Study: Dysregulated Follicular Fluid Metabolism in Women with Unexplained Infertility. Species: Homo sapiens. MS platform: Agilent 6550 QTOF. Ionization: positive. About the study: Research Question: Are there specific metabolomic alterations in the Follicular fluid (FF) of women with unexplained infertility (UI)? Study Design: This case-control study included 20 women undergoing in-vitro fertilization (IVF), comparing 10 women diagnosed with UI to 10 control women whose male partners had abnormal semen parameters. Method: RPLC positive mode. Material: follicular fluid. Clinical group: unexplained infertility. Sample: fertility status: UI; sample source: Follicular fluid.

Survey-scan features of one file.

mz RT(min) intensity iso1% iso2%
833.6455 12.23 1.1e4 - -
510.5565 12.23 1.1e4 35 -
841.7101 12.23 1.0e4 64 -
287.2713 12.23 9.9e3 - -
430.3757 12.23 6.2e3 - -
870.6894 12.23 5.8e3 - -
706.7746 12.23 5.3e3 - -
219.2093 12.23 5.0e3 - -
163.1469 12.23 4.5e3 - -
247.2404 12.23 4.4e3 - -
808.6290 12.23 4.4e3 - -
245.2245 12.23 4.3e3 - -
117.0691 12.23 4.1e3 - -
868.6725 12.23 4.1e3 60 -
844.6718 12.23 3.8e3 - -
894.6886 12.23 3.0e3 - -
255.2091 12.23 2.9e3 - -
866.6887 12.23 2.5e3 - -
906.7297 12.29 1.4e4 - -
538.5866 12.29 9.7e3 38 -
734.8049 12.29 6.0e3 - -
748.8234 12.29 5.5e3 - -
720.7904 12.29 3.5e3 - -
235.1670 12.29 2.8e3 - -
695.5691 12.34 7.6e3 52 -
821.6444 12.34 6.4e3 - -
776.8519 12.34 5.7e3 - -
445.1162 12.34 4.2e3 - -
371.0983 12.34 4.1e3 - -
299.1372 12.34 3.8e3 - -
263.0794 12.34 3.2e3 - -
355.0671 12.34 2.9e3 - -
585.2659 12.39 4.5e3 - -
871.6927 12.39 3.4e3 - -
237.0778 12.39 2.8e3 - -
678.6124 12.39 2.7e3 - -
373.2445 12.39 2.2e3 - -
321.3127 12.46 9.9e3 26 -
690.6127 12.46 5.1e3 - -
336.3234 12.46 4.9e3 - -
366.3700 12.46 4.6e3 - -
286.1416 12.46 4.5e3 - -
531.4026 12.46 3.9e3 - -
896.7011 12.46 2.7e3 - -
482.9505 12.50 1.3e4 69 -
284.2928 12.50 8.8e3 - -
908.7462 12.50 8.8e3 64 -
312.3233 12.50 5.4e3 - -
964.9003 12.50 4.8e3 66 -
256.2612 12.50 4.3e3 - -
704.6274 12.50 4.2e3 - -
560.4644 12.50 3.2e3 - -
232.0739 12.50 3.1e3 - -
303.3038 12.50 3.0e3 - -
327.2499 12.50 2.8e3 - -
743.6397 12.50 2.6e3 - -
716.6245 12.55 6.0e3 54 -
675.6710 12.55 5.8e3 39 -
121.0284 12.55 4.3e3 - -
508.5413 12.55 4.0e3 - -
536.5720 12.55 3.5e3 - -
250.0844 12.55 3.1e3 - -
634.4469 12.55 2.8e3 - -
431.3804 12.55 2.4e3 - -
893.6187 12.61 1.1e4 61 -
355.2814 12.61 3.4e3 - -
163.0379 12.61 2.8e3 - -
441.2961 12.61 2.5e3 - -
798.6717 12.61 2.3e3 - -
480.5105 12.61 2.3e3 - -
780.5462 12.66 1.1e4 43 -
494.5620 12.66 7.0e3 35 -
413.2634 12.66 5.0e3 - -
301.1389 12.66 5.0e3 - -
682.3583 12.66 4.6e3 - -
867.6025 12.66 4.4e3 53 53
881.6179 12.66 3.7e3 60 -
772.5946 12.66 3.6e3 - -
804.5466 12.66 3.4e3 - -
872.6991 12.66 2.6e3 - -
433.2385 12.66 2.3e3 - -
891.6098 12.66 2.2e3 - -
895.6316 12.73 1.3e4 49 36
951.5766 12.73 3.3e3 - -
832.5781 12.73 3.3e3 - -
838.5041 12.73 2.7e3 - -
522.5930 12.80 9.6e3 38 -
664.5859 12.80 5.8e3 - -
638.5670 12.80 4.8e3 - -
590.4210 12.80 2.5e3 - -
432.2353 12.85 7.0e3 - -
640.5822 12.85 5.4e3 - -
843.7218 12.85 4.6e3 - -
953.5867 12.85 4.1e3 57 68
819.7127 12.85 3.5e3 - -
683.3615 12.85 2.0e3 - -
415.2085 12.90 6.2e3 - -
286.2143 12.90 5.3e3 - -
592.4541 12.90 3.1e3 - -
518.3184 12.90 2.6e3 - -
516.4218 12.98 9.7e3 - -
662.5671 12.98 3.6e3 - -
352.3187 12.98 2.4e3 - -
708.6224 12.98 2.0e3 - -
665.5902 13.02 2.7e3 - -
641.5857 13.15 2.4e3 - -
976.8155 13.15 2.2e3 - -
546.3954 13.20 4.2e3 - -
344.2118 13.20 3.1e3 - -
873.6374 13.20 2.6e3 - -
544.3358 13.20 1.9e3 - -
855.7230 13.27 2.7e3 - -
678.4723 13.27 2.5e3 - -
604.4357 13.27 1.9e3 - -
279.1568 13.33 1.0e4 - -
545.4561 13.33 6.3e3 - -
954.6674 13.38 2.1e3 - -
911.7828 13.38 2.0e3 - -
778.6850 13.38 2.0e3 - -
702.5599 13.44 2.2e3 - -
352.2283 13.44 2.2e3 - -
209.1182 13.44 2.1e3 - -
159.1560 13.52 3.6e3 - -
642.5611 13.52 2.6e3 - -
587.5435 13.57 3.3e3 - -
941.8213 13.57 2.6e3 - -
113.1316 13.57 2.5e3 - -
946.8629 13.63 2.6e3 - -
978.8301 13.63 2.5e3 - -
618.4509 13.63 2.1e3 - -
774.5940 13.63 2.0e3 - -
235.1312 13.70 3.8e3 - -
665.4567 13.70 2.5e3 - -
686.6184 13.77 3.2e3 - -
559.5144 13.77 3.0e3 - -
574.4262 13.77 2.3e3 - -
978.9335 13.77 2.2e3 - -
764.6696 13.77 1.9e3 - -
963.9075 13.83 2.2e3 - -
114.0903 13.90 4.4e3 - -
365.1027 13.90 3.3e3 - -
793.7048 13.90 2.8e3 - -
438.3453 13.90 2.5e3 - -
239.1043 13.90 2.1e3 - -
752.6695 13.90 2.0e3 - -
769.5875 13.90 1.8e3 - -
702.5531 13.97 2.1e3 - -
657.5812 14.03 8.2e3 - -
670.6277 14.03 3.3e3 - -
478.3859 14.03 3.2e3 - -
217.1035 14.03 2.7e3 - -
713.6434 14.09 8.1e3 - -
600.5496 14.09 4.3e3 - -
754.6854 14.09 3.7e3 - -
447.3433 14.09 3.5e3 - -
195.1000 14.09 3.1e3 - -
615.5705 14.09 3.1e3 - -
943.8372 14.09 2.4e3 - -
778.6852 14.09 2.1e3 - -
792.7016 14.16 4.9e3 - -
838.6992 14.16 2.6e3 - -
882.8293 14.16 2.2e3 - -
794.7173 14.23 1.1e4 - -
936.8860 14.23 3.9e3 - -
467.4082 14.23 1.9e3 - -
823.7521 14.29 1.3e4 - -
740.6710 14.29 1.2e4 52 -
821.7362 14.29 7.5e3 - -
783.7204 14.29 4.4e3 - -
807.7204 14.29 3.8e3 - -
714.6461 14.29 3.0e3 - -
781.7057 14.29 3.0e3 - -
312.2336 14.29 2.8e3 - -
938.8086 14.29 2.7e3 - -
113.0587 14.29 2.0e3 - -
710.6268 14.35 3.2e3 - -
435.2753 14.35 3.1e3 - -
868.8138 14.35 2.4e3 - -
532.4103 14.35 2.2e3 - -
129.9929 14.35 2.1e3 - -
392.2847 14.44 5.8e3 - -
167.0690 14.44 4.8e3 - -
854.7314 14.44 2.3e3 - -
493.3169 14.44 2.2e3 - -
837.7674 14.50 1.3e4 - -
351.2040 14.50 4.6e3 - -
670.5928 14.50 3.5e3 - -
643.6004 14.50 2.8e3 - -
554.4583 14.50 2.3e3 - -
280.1603 14.50 1.8e3 - -
909.8589 14.56 3.0e3 - -
658.5863 14.56 2.6e3 - -
532.3782 14.56 2.4e3 - -
742.6729 14.56 2.4e3 - -
921.8582 14.56 2.3e3 - -
242.1273 14.56 2.2e3 - -
322.3157 14.56 1.9e3 - -
509.4995 14.62 2.8e3 - -
738.6548 14.62 2.7e3 - -
164.9284 14.62 2.7e3 - -
